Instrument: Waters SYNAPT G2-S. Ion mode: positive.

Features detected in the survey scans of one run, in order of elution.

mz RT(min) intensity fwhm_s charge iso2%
256.265 17.59 5.7e2 81 - -
760.568 17.59 5.6e2 29 - -
706.140 17.59 5.0e2 36 - -
740.466 17.59 4.3e2 25 - -
379.196 17.59 3.1e2 24 - -
837.225 17.67 1.7e3 33 - -
369.384 17.67 1.6e3 455 - -
787.595 17.67 1.1e3 115 - -
195.123 17.67 7.8e2 140 - -
696.435 17.67 6.9e2 216 - -
103.076 17.67 6.9e2 126 - -
693.178 17.67 6.8e2 49 - -
688.517 17.67 5.8e2 140 - -
773.580 17.67 5.6e2 54 - -
658.513 17.67 5.2e2 64 - -
516.540 17.67 5.0e2 52 - -
533.342 17.67 4.0e2 74 - -
335.127 17.67 3.8e2 32 - -
119.087 17.67 3.4e2 33 - -
283.175 17.73 1.1e3 187 - -
407.336 17.73 8.3e2 263 - -
210.160 17.73 7.5e2 25 - -
212.201 17.73 5.7e2 226 - -
153.091 17.73 5.3e2 45 - -
604.536 17.73 5.1e2 57 - -
236.201 17.73 5.0e2 49 - -
792.702 17.73 5.0e2 136 - -
271.153 17.73 4.2e2 69 - -
835.759 17.73 3.9e2 24 - -
181.158 17.73 3.3e2 44 - -
664.455 17.79 2.5e3 143 - -
416.039 17.79 8.7e2 37 - -
537.493 17.79 7.8e2 81 - -
690.197 17.79 6.8e2 91 - -
835.593 17.79 6.4e2 82 - -
838.779 17.79 6.0e2 24 - -
225.196 17.79 6.0e2 180 - -
196.169 17.79 4.8e2 42 - -
427.305 17.79 4.3e2 32 - -
133.086 17.87 1.8e3 214 - -
